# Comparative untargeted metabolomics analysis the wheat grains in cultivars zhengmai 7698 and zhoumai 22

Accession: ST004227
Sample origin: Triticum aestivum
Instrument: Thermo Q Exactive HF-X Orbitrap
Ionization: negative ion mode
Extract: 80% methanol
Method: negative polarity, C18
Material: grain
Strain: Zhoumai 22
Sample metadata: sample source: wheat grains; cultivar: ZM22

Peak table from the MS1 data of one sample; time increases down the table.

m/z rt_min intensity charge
299.0261 9.23 1.4e6 -
350.2698 9.24 8.9e6 1
239.0594 9.24 4.9e6 -
1355.6110 9.24 4.3e6 1
418.2576 9.24 2.0e6 1
654.6044 9.24 1.9e6 1
224.0271 9.24 1.8e6 -
1234.8431 9.24 1.5e6 -
690.2766 9.24 1.4e6 -
121.0282 9.25 7.2e6 -
816.6210 9.25 5.7e6 1
1423.5996 9.25 2.8e6 1
275.2016 9.25 2.0e6 -
1244.7256 9.25 1.3e6 1
725.3968 9.26 8.7e6 1
904.2682 9.26 7.8e6 -
679.3912 9.26 6.8e6 1
972.2552 9.26 5.4e6 1
363.2542 9.26 1.7e6 -
471.2752 9.26 1.6e6 1
395.2204 9.26 1.5e6 -
157.0108 9.27 2.5e6 -
121.0283 9.28 7.3e6 -
1040.2424 9.28 4.4e6 1
793.3852 9.28 1.4e6 -
473.3272 9.28 1.3e6 -
1108.2298 9.29 3.3e6 1
453.2013 9.29 3.2e6 1
1176.2174 9.29 2.1e6 1
951.5272 9.29 1.8e6 1
1244.2034 9.29 1.4e6 -
455.3168 9.29 1.3e6 -
339.2327 9.30 9.4e6 1
395.2914 9.30 2.1e6 -
469.3322 9.30 1.8e6 1
221.6702 9.30 1.4e6 -
1026.6055 9.31 4.8e6 1
1094.5927 9.31 1.9e6 1
391.3217 9.31 1.5e6 -
971.6112 9.32 2.3e6 1
507.0633 9.32 1.8e6 -
1162.5793 9.32 1.4e6 -
779.2232 9.33 6.0e6 1
1288.8336 9.33 1.8e6 1
983.1854 9.33 1.4e6 1
711.2356 9.34 9.6e6 1
588.2534 9.34 7.4e6 1
389.2464 9.34 3.6e6 1
847.2101 9.34 3.5e6 1
915.1975 9.34 2.4e6 1
478.2939 9.35 8.0e6 1
116.9273 9.35 5.4e6 -
656.2409 9.35 5.2e6 1
724.2282 9.35 3.3e6 1
792.2158 9.35 2.3e6 -
860.2028 9.35 1.3e6 -
339.1999 9.36 1.9e6 1
1002.6059 9.36 1.4e6 -
507.2154 9.36 1.4e6 -
130.9431 9.36 4.4e6 -
390.3012 9.36 2.4e6 1
269.0456 9.36 2.0e6 -
132.9223 9.36 2.0e6 -
676.3061 9.37 6.1e6 1
491.3225 9.37 4.8e6 1
239.2014 9.37 4.1e6 1
744.2936 9.37 4.0e6 1
112.9704 9.37 1.9e6 -
727.1680 9.37 1.4e6 -
1084.2308 9.37 1.3e6 -
116.9273 9.38 5.6e6 -
821.5441 9.38 4.2e6 1
591.1932 9.38 4.1e6 1
152.9948 9.38 3.4e6 -
569.2116 9.38 3.3e6 1
812.2808 9.38 2.9e6 1
659.1809 9.38 2.6e6 1
880.2682 9.38 2.3e6 1
948.2556 9.38 1.7e6 1
1016.2432 9.38 1.4e6 1
457.3325 9.38 1.3e6 -
496.2683 9.39 6.2e6 1
466.2939 9.39 4.0e6 1
471.3117 9.39 3.5e6 1
297.2434 9.40 8.3e6 1
115.9195 9.40 8.0e6 -
571.2890 9.40 7.6e6 -
445.3688 9.40 5.8e6 -
365.2308 9.40 2.7e6 -
1030.5233 9.40 1.9e6 -
383.2917 9.40 1.7e6 -
427.2849 9.40 1.3e6 -
563.3439 9.41 4.5e6 -
369.2047 9.41 2.5e6 1
607.4221 9.41 2.5e6 1
465.3102 9.41 2.2e6 1
518.2501 9.41 2.1e6 1
657.8887 9.41 1.6e6 1
514.8931 9.42 5.8e6 -
650.8685 9.42 3.4e6 1
